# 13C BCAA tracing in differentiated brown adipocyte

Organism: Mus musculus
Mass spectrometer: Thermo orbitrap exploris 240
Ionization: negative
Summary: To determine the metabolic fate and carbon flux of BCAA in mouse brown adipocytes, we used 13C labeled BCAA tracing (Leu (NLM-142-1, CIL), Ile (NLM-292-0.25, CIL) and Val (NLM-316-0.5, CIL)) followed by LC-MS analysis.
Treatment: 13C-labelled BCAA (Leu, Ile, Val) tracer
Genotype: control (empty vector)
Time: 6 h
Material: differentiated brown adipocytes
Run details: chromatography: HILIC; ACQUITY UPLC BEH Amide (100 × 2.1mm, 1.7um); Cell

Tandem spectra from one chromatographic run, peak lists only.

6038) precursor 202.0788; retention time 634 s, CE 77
       mz         I
===================
  61.9884        40
 129.9458        26
 135.9451        30
 137.9408       100

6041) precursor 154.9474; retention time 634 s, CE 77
       mz         I
===================
  59.0138        86
  76.9700        22
  85.0043         2
  94.9807         4
 154.9474       100

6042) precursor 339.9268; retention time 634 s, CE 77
       mz         I
===================
  61.9883       100
  79.9574         5
 183.0124         3

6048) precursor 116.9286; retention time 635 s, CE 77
       mz         I
===================
  42.9996         1
  99.9258        30
 116.9286       100

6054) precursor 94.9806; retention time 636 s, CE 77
       mz         I
===================
  75.9623         3
  76.9701       100
  94.9806        68

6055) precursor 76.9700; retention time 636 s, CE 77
       mz         I
===================
  59.9673         8
  76.9700       100

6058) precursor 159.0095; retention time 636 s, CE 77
       mz         I
===================
  52.0586        11
  59.9674        13
  76.9702        39
  95.1293        10
 116.9401        35
 119.0171       100
 129.0556        15
 159.0097        75

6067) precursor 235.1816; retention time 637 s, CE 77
       mz         I
===================
  61.9884        11
  72.9519         2
  76.9700        11
 121.0408        25
 136.8405         3
 154.9472         2
 156.8710         3
 156.9441         4
 177.0916         3
 178.9835         3
 179.1189         9
 192.9035         3
 216.9100        10
 216.9233         3
 216.9393         4
 235.1817       100

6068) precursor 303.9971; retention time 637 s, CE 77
       mz         I
===================
  61.9884       100
  70.0383         7
  95.1340         7
 287.2442         6

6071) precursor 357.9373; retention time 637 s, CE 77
       mz         I
===================
  61.9884       100
 258.9214         4
 274.8814         3
 276.9322         7

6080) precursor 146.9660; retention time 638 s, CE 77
       mz         I
===================
  45.9934         4
  61.9883       100

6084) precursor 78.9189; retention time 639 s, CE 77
       mz         I
===================
  51.5553         2
  63.9624         4
  68.3494         1
  69.1551         1
  70.5417         1
  76.9040         1
  77.1278         1
  78.9189       100

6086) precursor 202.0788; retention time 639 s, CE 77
       mz         I
===================
  66.0099        45
  96.9604        28
 117.9295        23
 119.0174        23
 126.8763        21
 127.9412        21
 135.9449        23
 137.9409       100
 160.0378        27
 179.9440        22

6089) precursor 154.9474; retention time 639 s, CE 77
       mz         I
===================
  59.0139        83
  76.9701        20
  94.9806         3
 154.9475       100

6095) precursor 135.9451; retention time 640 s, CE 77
       mz         I
===================
 109.9421       100
 135.9452        80

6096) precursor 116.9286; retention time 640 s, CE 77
       mz         I
===================
  99.9258        30
 100.9261         1
 116.9286       100

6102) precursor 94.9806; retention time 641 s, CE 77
       mz         I
===================
  75.9622         2
  76.9700       100
  94.9806        66

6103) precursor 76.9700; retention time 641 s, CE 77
       mz         I
===================
  59.9673         8
  76.9701       100

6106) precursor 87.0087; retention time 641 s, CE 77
       mz         I
===================
  51.0143         5
  87.0088       100

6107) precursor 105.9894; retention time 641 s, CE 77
       mz         I
===================
  59.9965       100
  63.0845         4
  71.9017         4
  76.0191         4
  91.9057         4
  97.0082         4
 105.9895        30

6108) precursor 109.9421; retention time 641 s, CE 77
       mz         I
===================
  41.9985         4
  67.0302         2
  79.9574         2
 109.9421       100

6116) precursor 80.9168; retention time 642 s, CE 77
       mz         I
===================
  57.9087         1
  64.8698         1
  76.4662         1
  80.9169       100

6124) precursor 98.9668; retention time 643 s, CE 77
       mz         I
===================
  40.0320        13
  41.9986        28
  49.0798        12
  54.0339        14
  59.0139       100
  60.9933        16
  91.0257        16

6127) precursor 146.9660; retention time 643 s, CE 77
       mz         I
===================
  45.9934         4
  61.9884       100

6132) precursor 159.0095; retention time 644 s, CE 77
       mz         I
===================
  76.9702        40
 116.9404        45
 119.0172       100
 129.0559        21
 159.0098        89

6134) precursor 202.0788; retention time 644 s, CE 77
       mz         I
===================
  61.9885        29
  72.0218        20
  79.8890        18
  82.0246        24
  92.0698        20
 111.9376        34
 137.9409       100

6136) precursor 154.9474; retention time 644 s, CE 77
       mz         I
===================
  59.0139        74
  76.9701        24
  94.9807         2
 154.9475       100

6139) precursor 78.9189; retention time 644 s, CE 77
       mz         I
===================
  46.3289         1
  51.1817         2
  60.0814         1
  61.9641         1
  63.9626         2
  64.0797         1
  65.2752         1
  78.9189       100

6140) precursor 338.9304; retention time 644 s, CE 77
       mz         I
===================
  61.9883       100
  79.9574         8
 119.0502         2
 183.0123         6

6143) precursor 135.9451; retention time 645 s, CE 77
       mz         I
===================
 109.9421       100
 135.9452        77

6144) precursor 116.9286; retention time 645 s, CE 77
       mz         I
===================
  99.9258        28
 100.9260         1
 116.9286       100

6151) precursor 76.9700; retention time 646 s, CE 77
       mz         I
===================
  59.9673         8
  76.9701       100

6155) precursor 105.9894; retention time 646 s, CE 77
       mz         I
===================
  45.9935         4
  50.0596         4
  59.9965       100
 105.9895        30

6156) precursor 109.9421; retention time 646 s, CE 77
       mz         I
===================
  41.9985         6
  71.0462         2
  78.0657         2
 109.9421       100

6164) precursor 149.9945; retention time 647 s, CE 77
       mz         I
===================
  41.9985       100
  43.0365        11
  46.0256        11
  52.8953        10
  76.9701        21
  78.9591        50
 106.0049        31
 112.1525        11
 132.9967        37
 143.1342        11
 149.9946        81

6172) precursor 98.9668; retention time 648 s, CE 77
       mz         I
===================
  41.9986        99
  59.0139       100
  67.8931        21
  69.9038        23
  78.0070        21

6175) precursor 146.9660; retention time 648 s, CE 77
       mz         I
===================
  45.9934         3
  61.9884       100

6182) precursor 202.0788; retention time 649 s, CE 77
       mz         I
===================
  61.9883        32
  67.9304        29
 137.9408       100
 159.0093        44

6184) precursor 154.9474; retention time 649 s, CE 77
       mz         I
===================
  59.0139        73
  76.9701        24
  94.9805         4
 154.9475       100

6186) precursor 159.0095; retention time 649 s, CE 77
       mz         I
===================
  76.9702        37
  79.0942        13
 114.9206        19
 116.9398        23
 119.0171       100
 129.0560        28
 134.9733        12
 156.9942        12
 159.0095        98
